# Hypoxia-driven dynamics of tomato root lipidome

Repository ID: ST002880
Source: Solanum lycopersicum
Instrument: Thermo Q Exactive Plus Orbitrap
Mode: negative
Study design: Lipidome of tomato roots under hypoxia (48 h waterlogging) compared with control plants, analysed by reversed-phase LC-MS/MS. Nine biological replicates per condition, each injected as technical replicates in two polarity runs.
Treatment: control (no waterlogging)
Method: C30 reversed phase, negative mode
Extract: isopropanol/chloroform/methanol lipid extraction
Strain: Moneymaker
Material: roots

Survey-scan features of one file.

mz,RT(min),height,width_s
239.0594,26.56,4.3e5,7
313.0786,26.56,3.4e5,7
224.8798,26.56,3.1e5,12
218.8774,26.56,3.0e5,13
221.8783,26.56,3.0e5,13
165.0398,26.56,2.5e5,7
188.8870,26.56,1.7e5,11
154.9725,26.56,1.5e5,12
293.0491,26.56,1.4e5,11
170.8323,26.56,1.4e5,12
184.8889,26.56,1.3e5,12
359.0841,26.56,1.3e5,7
223.0279,26.56,1.2e5,7
285.0652,26.56,1.2e5,7
264.9344,26.56,1.1e5,12
196.8782,26.56,9.8e4,11
168.8352,26.56,9.5e4,12
192.8895,26.56,8.5e4,15
186.8872,26.56,8.0e4,12
144.0266,26.56,7.2e4,12
164.8944,26.56,7.0e4,12
433.1027,26.56,6.9e4,8
172.8292,26.56,6.8e4,12
314.0781,26.56,6.4e4,5
112.9462,26.62,1.4e5,5
683.6347,26.65,4.7e5,6
113.0229,26.65,2.4e5,15
915.7295,26.68,3.1e5,4
112.9448,26.68,2.0e5,11
146.9222,26.68,9.2e4,7
112.9802,26.69,2.6e5,34
145.0858,26.69,9.0e4,563
335.8559,26.73,7.6e4,21
239.0594,26.76,2.3e5,6
313.0785,26.76,1.8e5,6
165.0399,26.76,1.2e5,6
929.7454,26.76,8.8e4,6
359.0839,26.76,7.5e4,6
196.8782,26.76,7.5e4,12
285.0652,26.76,6.8e4,6
223.0279,26.76,6.7e4,6
194.8774,26.76,6.5e4,11
280.8982,26.81,3.0e5,9
146.9647,26.81,1.3e5,8
163.8392,26.81,8.4e4,8
165.8363,26.81,6.6e4,7
941.7449,26.88,3.1e5,5
112.9457,26.88,2.0e5,11
929.7450,26.90,1.5e5,6
239.0594,26.92,1.8e5,6
313.0785,26.92,1.3e5,4
165.0398,26.92,8.6e4,6
285.0651,26.94,6.5e4,7
158.9898,26.96,1.1e5,384
113.0230,26.98,2.6e5,14
112.9807,26.98,2.3e5,32
955.7604,27.03,4.2e5,7
929.7450,27.05,2.0e5,6
188.8869,27.05,1.4e5,8
146.9222,27.05,1.3e5,27
165.8362,27.05,1.3e5,8
264.9343,27.05,1.3e5,8
144.0266,27.05,1.2e5,8
163.8392,27.05,1.2e5,8
129.9744,27.05,9.8e4,8
186.8872,27.05,7.4e4,24
157.0107,27.05,6.7e4,8
170.9432,27.05,6.3e4,6
239.0594,27.08,3.4e5,6
218.8773,27.08,2.7e5,24
313.0785,27.08,2.1e5,6
165.0399,27.08,1.4e5,6
156.8937,27.08,1.0e5,23
285.0653,27.08,9.7e4,6
223.0279,27.08,9.1e4,6
193.8787,27.08,8.1e4,6
359.0839,27.08,8.1e4,8
158.8921,27.08,7.2e4,8
164.8943,27.08,6.6e4,23
943.7605,27.13,4.0e5,5
113.0226,27.20,2.2e5,9
112.9802,27.20,2.1e5,21
239.0594,27.22,2.2e5,7
313.0786,27.22,1.7e5,7
165.0398,27.22,9.7e4,8
359.0840,27.22,6.7e4,7
955.7604,27.25,2.0e5,6
112.9448,27.25,1.9e5,12
146.9221,27.25,7.9e4,10
280.8982,27.30,4.4e5,22
384.9352,27.30,2.0e5,13
711.6661,27.33,3.8e5,6
943.7604,27.42,3.0e5,6
113.0228,27.45,2.4e5,14
146.9221,27.45,7.7e4,14
957.7763,27.47,2.7e5,5
112.9804,27.47,2.2e5,27
134.8934,27.50,4.9e5,13
146.9222,27.54,6.6e4,18
969.7763,27.58,2.6e5,6
112.9448,27.59,1.9e5,20
957.7764,27.59,9.8e4,6
280.8982,27.71,4.6e5,104
154.9725,27.71,3.6e5,125
983.7920,27.71,1.4e5,9
313.0785,27.71,1.4e5,6
192.8895,27.71,8.7e4,23
112.9801,27.77,2.2e5,29
971.7919,27.79,3.0e5,7
134.8934,27.81,5.1e5,12
113.0231,27.81,2.4e5,19
149.9357,27.85,1.9e5,65
329.9015,27.85,6.4e4,118
739.6975,27.88,3.2e5,7
112.9458,27.93,2.0e5,26
302.9538,27.93,6.4e4,71
112.9802,27.99,2.4e5,32
103.0386,27.99,1.6e5,125
997.8080,27.99,1.2e5,6
112.9457,28.06,2.0e5,8
985.8078,28.06,7.2e4,8
134.8936,28.09,4.6e5,8
753.7129,28.15,3.3e5,6
321.8696,28.15,1.1e5,133
112.9450,28.17,2.2e5,11
243.9528,28.20,1.3e5,80
248.9736,28.20,6.2e4,125
190.8794,28.20,6.1e4,48
172.8291,28.22,1.4e5,16
187.8879,28.22,1.3e5,34
184.8889,28.22,1.2e5,90
220.8769,28.25,5.0e5,91
219.8781,28.25,4.5e5,89
216.8790,28.25,4.3e5,88
224.8798,28.25,2.9e5,69
221.8783,28.25,2.7e5,76
170.8323,28.25,2.2e5,94
190.8875,28.25,2.1e5,90
168.8352,28.25,1.7e5,55
293.0491,28.25,1.6e5,13
264.9343,28.25,1.4e5,53
170.9432,28.25,1.3e5,18
129.9744,28.25,1.1e5,13
196.8782,28.25,1.0e5,79
127.0387,28.25,7.3e4,548
193.8786,28.25,6.8e4,54
161.8929,28.25,6.4e4,23
158.8921,28.25,6.0e4,117
175.9803,28.28,9.2e4,53
189.8882,28.28,8.5e4,115
112.9802,28.30,2.3e5,33
113.0227,28.30,2.3e5,7
250.9645,28.30,8.8e4,126
767.7284,28.36,1.3e5,6
112.9445,28.39,1.5e5,14
227.9814,28.44,3.0e5,655
248.8492,28.44,1.4e5,147
246.8523,28.49,1.1e5,155
317.0057,28.51,2.1e5,635
397.8887,28.51,1.2e5,122
194.8774,28.51,7.5e4,82
228.9822,28.51,6.6e4,165
250.8469,28.54,6.7e4,141
112.9455,28.58,1.9e5,13
781.7442,28.58,8.4e4,6
113.0229,28.66,2.3e5,17
241.8562,28.69,3.8e5,103
195.0243,28.69,2.3e5,125
234.9235,28.69,2.3e5,105
112.9804,28.69,2.2e5,55
113.0220,28.69,1.6e5,11
144.0266,28.69,1.6e5,55
268.8756,28.69,9.9e4,126
224.9988,28.69,7.1e4,15
281.8982,28.69,6.4e4,53
285.0316,28.77,1.6e5,133
236.9207,28.77,8.7e4,79
146.9648,28.80,2.9e5,24
243.8533,28.80,2.4e5,77
795.7599,28.80,2.1e5,6
190.8585,28.80,1.7e5,89
192.8558,28.80,1.2e5,24
167.8332,28.80,6.8e4,21
198.9658,28.80,6.1e4,59
163.8392,28.82,2.3e5,21
165.8363,28.82,2.1e5,20
319.8726,28.91,3.2e5,138
348.8856,28.93,1.4e5,109
520.9099,28.93,1.0e5,41
113.0224,28.98,2.3e5,12
103.0386,28.98,1.7e5,65
396.8909,28.98,6.3e4,92
384.9353,29.03,4.9e5,125
112.9453,29.06,2.0e5,9
455.8475,29.09,9.6e4,80
113.0233,29.19,2.2e5,9
823.7913,29.19,8.2e4,6
121.0281,29.24,1.7e5,868
112.9462,29.35,1.6e5,17
258.8756,29.35,9.3e4,214
113.0228,29.40,2.4e5,6
112.9802,29.40,2.2e5,34
323.0472,29.42,6.5e4,609
289.8662,29.45,2.6e5,600
150.8884,29.45,8.0e4,53
112.9805,29.48,2.0e5,37
138.0184,29.53,1.7e5,165
851.8221,29.53,1.1e5,6
256.8748,29.65,7.1e4,113
287.8661,29.73,4.5e5,580
288.8648,29.73,4.3e5,598
284.8670,29.73,4.1e5,587
292.8678,29.79,2.7e5,592
113.0229,29.79,2.1e5,13
174.8600,29.82,1.5e5,122
112.9462,29.82,1.5e5,10
255.8760,29.82,6.0e4,287
286.8653,29.87,2.7e5,586
182.8559,29.90,7.5e4,114
196.8538,29.92,6.2e4,134
112.9802,29.98,2.0e5,33
112.9450,29.98,1.9e5,11
113.0226,30.11,1.9e5,24
112.9806,30.11,1.8e5,35
214.8459,30.14,3.5e5,132
138.0184,30.24,1.8e5,133
213.8465,30.24,1.5e5,135
122.0233,30.26,8.0e4,677
216.8480,30.28,1.4e5,130
211.8502,30.33,3.4e5,126
112.9459,30.33,1.7e5,15
176.8581,30.33,1.1e5,141
112.9803,30.36,2.0e5,20
112.9805,30.38,1.8e5,12
299.9190,30.38,1.4e5,300
137.0232,30.38,8.2e4,923
214.8509,30.41,4.2e5,143
180.8586,30.41,2.2e5,141
179.8395,30.41,1.2e5,86
179.8594,30.41,9.0e4,112
162.8380,30.41,6.0e4,64
112.9445,30.44,1.8e5,8
182.8606,30.44,9.8e4,127
194.0815,30.52,1.9e5,764
177.8591,30.52,1.6e5,129
178.8581,30.52,1.5e5,133
193.8148,30.52,9.3e4,62
112.9800,30.54,2.1e5,24
201.8013,30.54,1.8e5,72
181.8366,30.54,1.1e5,95
211.8455,30.54,9.6e4,132
165.0183,30.54,7.4e4,139
113.0227,30.63,2.3e5,51
112.9442,30.63,1.2e5,11
241.7576,30.63,8.3e4,80
333.8559,30.79,1.7e5,265
139.0058,30.82,6.2e4,478
273.8272,30.95,2.2e5,122
113.0233,30.95,2.1e5,11
275.8241,30.95,2.1e5,147
277.8211,30.95,7.6e4,125
367.9064,30.95,6.1e4,195
319.8170,30.98,3.0e5,121
323.8111,30.98,8.7e4,104
113.9248,31.01,2.2e5,54
338.8576,31.01,1.2e5,193
332.8548,31.01,1.1e5,218
321.8140,31.03,2.7e5,140
117.9177,31.03,1.5e5,116
113.9248,31.11,2.1e5,6
335.8560,31.16,1.3e5,287
232.9863,31.21,1.2e5,298
162.0186,31.28,9.6e4,866
336.8555,31.31,2.6e5,287
334.8547,31.31,1.9e5,260
330.8569,31.31,1.7e5,193
136.8904,31.33,2.7e5,396
133.9223,31.33,2.2e5,87
112.9802,31.36,2.2e5,62
210.9158,31.36,1.6e5,512
118.9351,31.39,8.9e4,205
113.0239,31.41,1.8e5,8
118.9228,31.54,3.2e5,74
112.9450,31.54,2.0e5,19
112.9799,31.56,2.0e5,7
135.8935,31.56,1.2e5,381
214.9087,31.56,8.9e4,258
134.9204,31.58,6.7e4,26
112.9804,31.66,2.1e5,17
101.9323,31.68,1.8e5,289
145.9256,31.68,6.2e4,148
112.9452,31.78,2.1e5,46
113.0238,31.82,1.9e5,6
189.9203,31.82,1.2e5,243
150.8884,31.82,1.1e5,345
200.8581,31.82,8.0e4,194
146.9205,31.89,1.3e5,294
112.9801,31.94,2.3e5,47
112.9444,31.94,1.4e5,10
213.9101,31.97,2.8e5,565
112.9465,32.01,1.1e5,10
113.0239,32.09,1.9e5,10
118.9314,32.15,6.0e4,123
413.8963,32.26,6.7e4,185
176.9123,32.29,9.9e4,228
112.9906,32.29,6.4e4,128
113.0227,32.32,2.4e5,17
138.0184,32.32,1.7e5,121
113.9248,32.40,2.5e5,77
112.9805,32.40,2.3e5,42
459.8862,32.40,8.0e4,167
100.9245,32.43,2.0e5,126
258.9007,32.43,1.9e5,209
134.9204,32.45,6.2e4,10
113.0235,32.48,2.0e5,9
527.8734,32.55,1.1e5,148
112.9802,32.60,2.3e5,44
348.8856,32.63,8.7e4,321
134.9204,32.63,6.1e4,10
118.9228,32.65,3.5e5,47
113.0232,32.65,2.4e5,16
101.9226,32.65,6.3e4,150
228.9054,32.74,4.3e5,629
113.9248,32.74,2.3e5,38
100.9245,32.74,1.9e5,205
118.9228,32.79,3.4e5,19
119.1064,32.79,1.0e5,693
112.9455,32.82,2.1e5,25
160.9782,32.82,8.3e4,253
145.9300,32.91,8.9e4,251
112.9802,33.05,2.1e5,19
145.0494,33.11,2.2e5,170
112.9453,33.14,2.2e5,34
113.9248,33.20,2.0e5,301
113.0224,33.27,2.3e5,12
112.9804,33.39,2.3e5,31
113.0230,33.53,2.5e5,11
112.9803,33.57,2.6e5,37
113.0234,33.67,2.4e5,11
158.9898,33.69,1.1e5,113
113.0222,33.76,1.8e5,8
112.9456,33.91,2.3e5,20
112.9805,33.93,2.3e5,32
138.0184,34.11,1.9e5,77
129.0180,34.11,9.2e4,626
112.9457,34.16,2.3e5,17
300.0676,34.29,1.0e5,489
112.9447,34.35,2.2e5,12
112.9803,34.39,2.5e5,31
103.0386,34.39,1.9e5,543
113.0238,34.42,1.9e5,10
117.9349,34.48,4.8e5,34
112.9460,34.66,2.1e5,9
113.0227,34.74,2.6e5,9
113.0237,34.80,2.1e5,15
112.9447,34.82,1.9e5,3
112.9802,34.83,2.3e5,26
112.9458,34.87,2.1e5,13
113.0231,34.97,2.5e5,6
112.9806,34.97,2.3e5,26
116.9195,34.99,4.4e5,239
112.9802,34.99,2.6e5,22
145.0494,35.01,2.2e5,300
113.0229,35.11,2.3e5,4
112.9458,35.28,2.2e5,15
112.9803,35.32,2.3e5,19
368.9614,35.36,6.3e4,259
113.0234,35.41,2.5e5,6
112.9803,35.47,2.5e5,21
113.0229,35.50,2.7e5,7
112.9805,35.52,2.2e5,18
117.9349,35.58,3.8e5,19
112.9451,35.61,2.3e5,14
112.9808,35.65,2.1e5,13
134.8934,35.69,4.7e5,12
112.9800,35.71,2.5e5,21
113.0230,35.79,2.6e5,8
134.8937,35.83,4.7e5,4
117.9350,35.88,3.6e5,52
112.9802,35.95,2.8e5,16
112.9458,35.95,2.3e5,7
134.8934,36.01,4.5e5,15
113.0228,36.03,2.5e5,8
138.0184,36.04,1.7e5,157
113.0234,36.11,2.6e5,3
112.9803,36.11,2.3e5,19
113.0226,36.13,2.3e5,4
112.9446,36.15,2.1e5,15
112.9803,36.24,2.5e5,23
112.9808,36.27,2.7e5,15
112.9445,36.31,1.7e5,5
113.0231,36.34,2.6e5,13
134.8934,36.40,4.3e5,23
112.9447,36.45,2.1e5,5
112.9800,36.46,2.5e5,13
158.9898,36.48,1.1e5,93
112.9808,36.51,2.2e5,13
112.9441,36.61,9.7e4,4
113.0230,36.63,2.8e5,16
112.9800,36.70,2.6e5,11
